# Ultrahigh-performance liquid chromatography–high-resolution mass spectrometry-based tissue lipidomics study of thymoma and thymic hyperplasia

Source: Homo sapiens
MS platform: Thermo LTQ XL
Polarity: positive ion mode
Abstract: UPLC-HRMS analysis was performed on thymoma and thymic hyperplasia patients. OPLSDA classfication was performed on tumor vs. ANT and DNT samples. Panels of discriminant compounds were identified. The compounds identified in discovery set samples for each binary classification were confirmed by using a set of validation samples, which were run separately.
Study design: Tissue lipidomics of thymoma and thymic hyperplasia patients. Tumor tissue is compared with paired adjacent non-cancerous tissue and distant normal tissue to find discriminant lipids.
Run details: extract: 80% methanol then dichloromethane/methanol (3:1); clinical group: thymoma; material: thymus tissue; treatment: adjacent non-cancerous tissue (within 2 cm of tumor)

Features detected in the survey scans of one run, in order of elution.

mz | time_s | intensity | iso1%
558.470 | 328 | 4.7e3 | 28
795.560 | 328 | 3.4e3 | -
803.596 | 328 | 3.4e3 | -
678.564 | 329 | 3.8e3 | -
198.651 | 329 | 3.8e3 | -
267.982 | 330 | 1.9e4 | -
852.652 | 330 | 1.5e4 | 46
487.038 | 330 | 6.7e3 | -
385.349 | 330 | 6.1e3 | -
113.070 | 330 | 5.6e3 | -
307.054 | 330 | 3.4e3 | -
338.341 | 331 | 1.3e4 | 24
488.392 | 331 | 5.4e3 | -
398.986 | 331 | 3.3e3 | -
494.967 | 331 | 2.9e3 | -
111.091 | 332 | 5.2e4 | -
221.060 | 332 | 1.1e4 | -
802.592 | 332 | 6.7e3 | -
788.518 | 332 | 5.6e3 | 42
356.939 | 332 | 5.5e3 | -
272.937 | 332 | 4.6e3 | -
318.943 | 332 | 3.9e3 | -
316.963 | 332 | 3.0e3 | -
260.222 | 332 | 2.8e3 | -
115.122 | 334 | 6.3e4 | -
384.346 | 334 | 4.0e4 | -
324.216 | 334 | 3.6e4 | -
104.106 | 334 | 2.2e4 | -
384.934 | 334 | 1.5e4 | -
223.148 | 334 | 9.8e3 | -
460.267 | 334 | 9.4e3 | -
378.999 | 334 | 7.3e3 | -
283.018 | 334 | 7.1e3 | -
494.563 | 334 | 6.6e3 | -
294.981 | 334 | 6.0e3 | -
677.556 | 334 | 5.9e3 | -
623.606 | 334 | 5.8e3 | 30
406.915 | 334 | 5.4e3 | -
198.648 | 334 | 4.7e3 | -
518.912 | 334 | 3.8e3 | -
151.061 | 334 | 3.6e3 | -
265.195 | 334 | 3.2e3 | -
790.556 | 334 | 2.8e3 | 68
756.552 | 335 | 5.5e4 | 32
495.567 | 335 | 3.6e3 | -
832.581 | 336 | 3.9e3 | 48
139.049 | 337 | 5.0e3 | -
1004.755 | 337 | 3.4e3 | -
771.561 | 338 | 6.7e3 | 44
1194.816 | 338 | 3.3e3 | -
198.656 | 338 | 2.8e3 | -
134.986 | 339 | 9.3e3 | -
386.376 | 339 | 5.8e3 | 33
502.314 | 339 | 4.4e3 | -
654.563 | 339 | 2.7e3 | -
111.091 | 340 | 5.5e4 | -
780.551 | 340 | 3.1e4 | 38
132.101 | 341 | 6.9e4 | -
196.767 | 341 | 5.8e3 | -
758.557 | 341 | 4.2e3 | -
600.590 | 341 | 4.0e3 | -
1030.772 | 341 | 3.1e3 | 51
145.169 | 342 | 7.1e4 | -
115.122 | 342 | 6.5e4 | -
876.557 | 342 | 2.4e4 | 49
470.418 | 342 | 5.0e3 | -
172.133 | 344 | 7.3e3 | -
466.532 | 344 | 6.0e3 | 34
808.627 | 345 | 1.3e4 | 45
161.070 | 345 | 2.9e3 | -
115.122 | 346 | 5.8e4 | -
721.582 | 346 | 2.9e3 | -
136.061 | 347 | 7.1e3 | -
556.564 | 349 | 7.9e3 | 31
960.730 | 349 | 6.6e3 | 58
902.571 | 351 | 4.9e3 | 48
628.490 | 351 | 4.3e3 | -
111.091 | 352 | 5.2e4 | -
661.640 | 352 | 6.1e3 | -
540.495 | 353 | 1.1e4 | 41
541.578 | 353 | 4.1e3 | -
540.515 | 354 | 3.7e4 | 33
540.473 | 354 | 9.2e3 | 46
196.762 | 355 | 7.8e3 | -
273.493 | 355 | 5.7e3 | -
135.135 | 356 | 7.3e3 | -
764.519 | 356 | 3.6e3 | -
135.386 | 356 | 3.3e3 | -
541.550 | 357 | 2.1e4 | -
541.503 | 357 | 4.8e3 | -
640.564 | 357 | 4.1e3 | -
429.211 | 357 | 3.3e3 | -
794.599 | 357 | 3.3e3 | -
965.720 | 357 | 2.8e3 | -
540.561 | 358 | 1.7e4 | 27
986.746 | 358 | 6.2e3 | 62
540.460 | 358 | 4.6e3 | -
196.764 | 359 | 7.4e3 | -
540.465 | 359 | 6.8e3 | -
540.606 | 359 | 6.7e3 | -
540.637 | 359 | 3.4e3 | -
540.655 | 359 | 3.1e3 | -
540.578 | 360 | 1.0e4 | -
540.488 | 360 | 9.0e3 | -
668.558 | 361 | 5.3e3 | 46
198.654 | 361 | 5.3e3 | -
146.173 | 361 | 3.6e3 | -
852.556 | 361 | 3.5e3 | -
171.185 | 361 | 3.0e3 | -
566.548 | 362 | 8.3e3 | 52
196.766 | 362 | 6.4e3 | -
764.600 | 362 | 5.7e3 | -
652.446 | 362 | 4.2e3 | 37
196.768 | 363 | 6.8e3 | -
198.652 | 363 | 5.0e3 | -
878.573 | 363 | 3.2e3 | -
536.150 | 364 | 1.9e4 | -
916.705 | 364 | 1.2e4 | 47
536.135 | 364 | 6.1e3 | -
539.176 | 364 | 2.7e3 | -
541.154 | 366 | 4.9e3 | -
686.554 | 366 | 3.5e3 | -
111.091 | 367 | 5.5e4 | -
564.194 | 367 | 2.7e4 | 28
719.566 | 367 | 7.0e3 | -
537.145 | 367 | 5.1e3 | -
134.043 | 367 | 3.0e3 | -
540.158 | 368 | 2.9e4 | 14
536.108 | 369 | 2.8e3 | -
115.122 | 370 | 5.7e4 | -
240.268 | 370 | 3.4e4 | 10
241.252 | 370 | 7.9e3 | -
283.299 | 371 | 7.0e3 | 23
494.491 | 371 | 2.9e3 | -
111.091 | 372 | 4.9e4 | -
942.720 | 372 | 1.4e4 | 47
631.493 | 372 | 4.1e3 | -
744.257 | 372 | 3.4e3 | 75
808.584 | 373 | 7.4e3 | -
196.763 | 373 | 5.7e3 | -
549.410 | 374 | 8.2e3 | 21
740.520 | 374 | 4.5e3 | -
600.517 | 375 | 1.6e4 | 29
744.550 | 375 | 9.3e3 | 43
760.509 | 375 | 3.8e3 | 60
572.468 | 378 | 8.6e3 | 39
198.657 | 379 | 3.5e3 | -
760.198 | 380 | 1.3e4 | 60
556.527 | 380 | 2.9e3 | 47
198.661 | 380 | 2.8e3 | -
872.678 | 381 | 1.7e4 | 51
833.584 | 381 | 3.3e3 | -
809.571 | 381 | 2.8e3 | -
111.091 | 382 | 5.1e4 | -
576.547 | 382 | 7.8e3 | 41
115.122 | 383 | 5.3e4 | -
1024.673 | 383 | 6.5e3 | 46
151.061 | 383 | 3.3e3 | -
104.106 | 384 | 2.2e4 | -
660.637 | 384 | 1.4e4 | -
832.581 | 384 | 6.9e3 | -
145.169 | 386 | 7.2e4 | -
115.122 | 386 | 5.6e4 | -
720.574 | 386 | 2.9e3 | -
131.117 | 387 | 3.5e3 | -
898.694 | 388 | 2.2e4 | 47
444.331 | 388 | 9.4e3 | 21
157.133 | 389 | 1.1e4 | -
464.371 | 389 | 3.8e3 | -
111.091 | 392 | 4.8e4 | -
510.485 | 394 | 4.5e3 | 50
198.649 | 394 | 3.4e3 | -
703.650 | 395 | 4.3e3 | -
703.506 | 395 | 3.5e3 | -
841.522 | 396 | 6.6e3 | 44
196.766 | 396 | 6.2e3 | -
682.361 | 396 | 3.8e3 | -
198.653 | 396 | 3.6e3 | -
707.582 | 396 | 3.3e3 | -
725.553 | 397 | 2.0e4 | 39
704.542 | 397 | 9.0e3 | -
134.986 | 397 | 8.9e3 | -
704.598 | 398 | 1.3e4 | 19
907.514 | 398 | 6.8e3 | 52
715.549 | 398 | 6.4e3 | 97
175.896 | 398 | 6.0e3 | -
745.540 | 398 | 3.5e3 | -
773.536 | 399 | 4.5e4 | 36
828.652 | 399 | 1.7e4 | 38
198.651 | 399 | 3.7e3 | -
429.250 | 399 | 2.9e3 | -
703.604 | 400 | 2.8e4 | 41
703.553 | 400 | 2.4e4 | 44
103.111 | 400 | 2.1e4 | -
196.769 | 400 | 6.1e3 | -
703.678 | 400 | 5.0e3 | -
703.470 | 401 | 5.1e3 | -
703.711 | 401 | 3.6e3 | -
538.171 | 401 | 3.3e3 | -
975.500 | 401 | 2.9e3 | -
612.590 | 402 | 1.0e4 | 35
764.520 | 403 | 3.3e4 | 36
862.622 | 403 | 1.2e4 | 43
682.575 | 403 | 8.1e3 | -
581.559 | 403 | 5.2e3 | 51
536.501 | 406 | 1.5e4 | 32
854.668 | 407 | 2.0e4 | 52
782.629 | 407 | 4.0e3 | 73
683.579 | 407 | 3.8e3 | -
782.533 | 408 | 1.1e4 | 47
782.609 | 408 | 8.1e3 | -
782.517 | 408 | 5.1e3 | -
700.232 | 408 | 5.0e3 | 63
782.506 | 408 | 3.9e3 | 56
728.262 | 408 | 3.3e3 | -
783.602 | 409 | 7.2e3 | -
198.656 | 409 | 3.9e3 | -
898.535 | 410 | 5.8e3 | -
790.533 | 410 | 4.9e3 | 58
195.644 | 410 | 3.6e3 | -
794.621 | 410 | 2.8e3 | -
592.564 | 411 | 4.0e3 | -
593.567 | 411 | 2.7e3 | -
782.600 | 412 | 1.5e4 | -
554.548 | 412 | 1.3e4 | 32
804.547 | 412 | 6.2e3 | 53
783.530 | 412 | 5.0e3 | -
614.595 | 412 | 2.8e3 | -
782.465 | 412 | 2.7e3 | -
196.771 | 413 | 6.6e3 | -
782.643 | 413 | 3.7e3 | -
457.434 | 413 | 3.2e3 | -
899.538 | 413 | 3.2e3 | -
782.531 | 415 | 5.5e3 | 53
658.622 | 415 | 4.7e3 | -
144.138 | 417 | 3.8e3 | -
808.556 | 417 | 3.7e3 | -
808.616 | 417 | 3.3e3 | -
661.525 | 417 | 2.9e3 | 52
924.266 | 418 | 6.7e3 | 71
196.765 | 418 | 4.9e3 | -
952.297 | 418 | 4.9e3 | 66
111.091 | 420 | 5.0e4 | -
784.625 | 421 | 1.0e4 | 62
464.371 | 422 | 4.0e3 | 29
151.061 | 422 | 3.4e3 | -
810.641 | 426 | 1.3e4 | -
196.772 | 426 | 5.9e3 | -
144.065 | 426 | 3.3e3 | -
758.330 | 427 | 2.8e3 | -
758.275 | 428 | 2.8e3 | -
834.597 | 429 | 2.3e4 | 51
758.492 | 429 | 1.2e4 | 53
758.421 | 429 | 6.1e3 | 80
1008.513 | 429 | 4.6e3 | -
198.656 | 429 | 4.4e3 | -
758.337 | 429 | 3.6e3 | -
759.619 | 430 | 1.0e4 | -
759.503 | 430 | 9.6e3 | -
811.645 | 430 | 6.0e3 | -
914.526 | 430 | 5.1e3 | -
198.652 | 430 | 4.6e3 | -
189.770 | 430 | 3.6e3 | -
172.152 | 430 | 3.4e3 | -
759.423 | 430 | 3.3e3 | -
847.544 | 430 | 3.0e3 | -
780.547 | 431 | 2.4e4 | 44
189.644 | 431 | 1.1e4 | -
196.768 | 431 | 8.9e3 | -
759.654 | 431 | 6.4e3 | 37
189.895 | 431 | 5.0e3 | -
758.266 | 431 | 3.8e3 | 130
758.822 | 431 | 3.7e3 | 56
762.593 | 431 | 3.0e3 | -
962.509 | 431 | 2.9e3 | -
758.890 | 431 | 2.9e3 | 121
757.570 | 431 | 2.8e3 | -
759.537 | 432 | 2.4e4 | 26
759.599 | 432 | 2.2e4 | 29
874.535 | 432 | 2.0e4 | 43
942.522 | 432 | 6.3e3 | 44
564.532 | 432 | 4.8e3 | 46
758.320 | 432 | 4.8e3 | 150
198.654 | 432 | 4.8e3 | -
759.671 | 432 | 4.5e3 | -
596.166 | 432 | 4.3e3 | 55
793.548 | 432 | 3.8e3 | 90
761.003 | 432 | 3.7e3 | -
758.835 | 432 | 3.7e3 | -
758.850 | 432 | 3.3e3 | 86
758.218 | 432 | 3.2e3 | -
758.878 | 432 | 3.2e3 | 105
794.606 | 432 | 3.1e3 | -
758.297 | 432 | 3.1e3 | 95
759.439 | 432 | 3.0e3 | 72
796.521 | 432 | 3.0e3 | 59
758.937 | 432 | 3.0e3 | 97
758.603 | 433 | 5.7e4 | 43
758.466 | 433 | 1.0e4 | 37
758.447 | 433 | 9.4e3 | 46
758.700 | 433 | 8.8e3 | 47
273.493 | 433 | 5.7e3 | -
837.542 | 433 | 5.3e3 | 39
769.556 | 433 | 5.1e3 | 83
758.310 | 433 | 4.2e3 | 78
759.412 | 433 | 3.8e3 | -
759.705 | 433 | 3.7e3 | -
937.603 | 433 | 3.0e3 | -
244.190 | 433 | 3.0e3 | -
700.569 | 434 | 8.9e3 | 48
846.539 | 434 | 5.7e3 | -
759.481 | 434 | 4.6e3 | -
431.382 | 434 | 3.2e3 | -
784.558 | 435 | 6.3e3 | -
806.564 | 435 | 3.6e3 | -
836.540 | 436 | 1.3e4 | -
758.645 | 436 | 7.8e3 | -
196.766 | 437 | 6.7e3 | -
690.504 | 437 | 3.0e3 | -
522.595 | 439 | 1.1e4 | 42
784.548 | 439 | 5.3e3 | 66
785.612 | 439 | 3.6e3 | -
198.661 | 440 | 4.2e3 | -
740.601 | 441 | 6.5e3 | 42
768.540 | 441 | 4.0e3 | -
792.586 | 442 | 4.1e3 | 60
758.637 | 444 | 4.5e3 | -
775.550 | 444 | 3.7e3 | 43
766.536 | 445 | 5.0e4 | 33
518.454 | 445 | 3.6e3 | -
579.580 | 445 | 3.2e3 | -
818.601 | 446 | 3.9e3 | 35
660.554 | 448 | 2.5e4 | 43
632.522 | 448 | 1.8e4 | 30
246.242 | 448 | 3.0e3 | -
116.143 | 449 | 3.9e4 | 5
115.122 | 450 | 5.3e4 | -
932.619 | 450 | 7.7e3 | -
273.493 | 450 | 4.1e3 | -
114.065 | 451 | 7.3e3 | -
524.501 | 451 | 2.7e3 | -
798.597 | 453 | 8.6e3 | 52
131.117 | 453 | 4.6e3 | -
632.606 | 453 | 3.8e3 | -
100.623 | 453 | 3.5e3 | -
909.542 | 453 | 3.1e3 | 68
430.406 | 454 | 1.2e4 | -
100.512 | 454 | 1.2e4 | -
766.615 | 454 | 6.9e3 | 57
196.766 | 454 | 5.0e3 | -
531.348 | 454 | 4.9e3 | -
933.621 | 454 | 4.5e3 | 40
887.561 | 454 | 3.2e3 | 55
494.564 | 455 | 1.2e4 | 29
957.523 | 455 | 3.6e3 | 53
115.122 | 456 | 5.4e4 | -
808.583 | 457 | 6.0e4 | 42
123.091 | 457 | 5.3e3 | -
150.112 | 458 | 6.6e3 | -
112.075 | 458 | 4.9e3 | -
272.221 | 458 | 3.3e3 | -
145.169 | 462 | 7.1e4 | -
720.552 | 462 | 5.1e4 | 29
205.085 | 462 | 4.3e3 | -
786.589 | 463 | 4.7e4 | -
785.610 | 464 | 3.4e3 | -
784.558 | 464 | 3.2e3 | -
763.527 | 464 | 3.1e3 | -
638.605 | 465 | 4.1e3 | -
784.619 | 465 | 2.9e3 | 57
324.216 | 466 | 3.0e4 | -
143.154 | 466 | 1.2e4 | -
787.591 | 466 | 5.9e3 | 23
196.765 | 466 | 5.4e3 | -
464.371 | 466 | 3.8e3 | -
832.237 | 466 | 3.4e3 | -
810.598 | 467 | 3.8e4 | 40
746.566 | 467 | 2.0e4 | 45
762.525 | 467 | 8.0e3 | -
710.568 | 467 | 4.4e3 | 64
146.173 | 467 | 3.5e3 | -
812.540 | 468 | 3.3e4 | 40
228.149 | 471 | 4.4e3 | -
151.061 | 471 | 2.9e3 | -
796.581 | 472 | 1.5e4 | 48
838.555 | 472 | 7.3e3 | 57
774.597 | 473 | 1.7e4 | 47
196.769 | 473 | 5.7e3 | -
768.573 | 474 | 1.4e4 | 42
740.543 | 474 | 7.9e3 | 47
880.587 | 474 | 4.7e3 | 60
537.164 | 474 | 3.8e3 | -
641.214 | 474 | 3.7e3 | -
568.594 | 475 | 7.9e3 | -
568.536 | 475 | 7.6e3 | -
611.148 | 475 | 7.2e3 | -
610.110 | 475 | 5.1e3 | 55
568.503 | 475 | 3.7e3 | -
568.622 | 475 | 2.9e3 | -
610.200 | 476 | 2.5e4 | 43
